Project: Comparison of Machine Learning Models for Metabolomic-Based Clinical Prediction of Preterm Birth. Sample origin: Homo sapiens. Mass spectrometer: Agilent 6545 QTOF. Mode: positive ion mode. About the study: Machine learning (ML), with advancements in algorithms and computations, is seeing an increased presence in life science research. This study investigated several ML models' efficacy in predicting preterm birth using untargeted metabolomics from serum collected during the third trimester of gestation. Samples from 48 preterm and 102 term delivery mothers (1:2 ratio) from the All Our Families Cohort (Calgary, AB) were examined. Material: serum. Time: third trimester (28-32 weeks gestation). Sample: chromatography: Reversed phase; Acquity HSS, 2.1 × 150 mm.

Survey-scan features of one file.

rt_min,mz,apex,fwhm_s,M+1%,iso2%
12.07,485.111,1.1e3,3,47,28
12.08,531.383,9.9e2,6,38,-
12.09,507.292,2.0e3,4,-,-
12.09,530.367,7.2e2,4,-,-
12.10,540.355,6.9e2,15,-,-
12.11,487.359,9.9e2,7,41,-
12.11,537.877,5.6e2,14,63,-
12.12,443.333,1.1e3,8,-,-
12.14,399.307,7.5e2,8,-,-
12.14,103.955,2.2e3,58,-,-
12.15,105.953,9.1e2,57,-,-
12.15,613.402,6.1e2,11,-,-
12.15,311.255,1.5e3,8,-,-
12.17,123.092,1.5e3,168,-,-
12.20,385.166,4.1e3,3,21,39
12.20,373.210,1.7e3,4,24,-
12.20,329.247,1.5e3,3,26,-
12.21,441.203,1.1e3,4,-,-
12.23,494.565,3.9e3,7,34,-
12.23,314.269,3.4e3,4,18,-
12.23,333.276,8.0e2,6,-,-
12.23,509.380,6.0e2,5,-,-
12.24,518.342,6.0e2,13,-,-
12.25,311.150,1.2e3,5,-,-
12.25,354.173,8.7e2,5,-,-
12.25,111.020,5.6e2,31,-,-
12.26,352.177,2.5e3,5,-,-
12.28,525.349,7.7e2,10,-,-
12.30,134.118,1.1e3,53,-,-
12.30,139.988,8.8e2,14,-,-
12.31,146.981,3.8e3,58,-,-
12.31,224.164,5.8e2,172,-,-
12.34,809.500,9.1e2,3,43,-
12.36,305.247,2.2e3,3,21,-
12.36,429.154,8.3e2,5,-,-
12.36,417.198,5.6e2,4,-,-
12.36,365.160,5.5e2,4,-,-
12.36,349.210,1.1e3,4,-,-
12.36,140.068,6.4e2,4,-,-
12.40,381.204,1.0e3,5,-,-
12.41,100.957,8.1e2,6,-,-
12.42,75.945,7.8e2,5,-,-
12.43,145.955,1.0e3,13,-,-
12.43,99.969,1.2e3,12,-,-
12.43,140.995,9.8e2,6,-,-
12.43,243.884,5.4e2,5,-,-
12.44,143.959,2.8e3,6,-,-
12.44,98.962,1.8e3,15,-,-
12.44,682.362,3.2e3,3,28,-
12.46,659.286,3.4e3,3,27,-
12.47,451.302,6.9e2,3,-,-
12.47,568.565,7.6e2,8,46,-
12.48,140.068,1.5e3,5,-,-
12.48,727.273,1.1e3,3,32,-
12.48,437.193,8.7e2,7,-,-
12.48,343.221,8.6e2,3,-,-
12.48,507.364,8.3e2,3,-,-
12.48,274.274,7.1e2,27,-,-
12.48,461.322,6.7e2,3,-,-
12.48,707.374,6.6e2,4,-,-
12.48,533.380,6.3e2,6,-,-
12.48,463.339,3.6e3,3,22,-
12.48,489.354,2.6e3,4,25,-
12.48,513.354,2.5e3,2,24,-
12.48,559.396,1.9e3,4,35,-
12.48,485.320,1.6e3,3,27,-
12.48,303.154,8.9e2,4,-,-
12.48,393.198,8.0e2,4,-,-
12.48,515.369,7.5e2,4,-,-
12.48,491.369,7.5e2,4,-,-
12.48,325.211,6.6e2,3,-,-
12.48,425.136,5.8e2,2,-,-
12.48,353.265,5.5e2,3,-,-
12.49,557.378,2.4e3,3,28,-
12.49,281.247,7.6e2,4,-,-
12.49,341.159,6.5e2,8,-,-
12.49,579.359,6.4e2,3,-,-
12.49,266.172,6.3e2,5,-,-
12.49,90.976,1.6e3,3,-,-
12.49,511.336,1.0e3,4,-,-
12.50,531.363,1.9e3,3,27,-
12.50,561.411,1.3e3,5,38,-
12.50,553.344,6.2e2,3,-,-
12.51,635.483,7.8e2,3,-,-
12.51,340.165,7.2e2,7,-,-
12.51,509.320,7.0e2,4,-,-
12.51,487.338,1.9e3,6,27,-
12.51,405.154,9.6e2,8,-,-
12.54,523.600,2.9e3,8,-,-
12.54,453.347,5.8e2,3,-,-
12.57,477.353,7.9e2,4,-,-
12.58,99.969,1.1e3,12,-,-
12.59,186.981,1.7e3,24,-,-
12.59,139.988,8.7e2,17,-,-
12.60,184.986,4.1e3,22,-,-
12.60,143.959,2.3e3,22,-,-
12.60,98.962,1.5e3,22,-,-
12.60,100.957,6.1e2,12,-,-
12.63,350.212,1.5e3,3,-,-
12.64,145.955,8.7e2,24,-,-
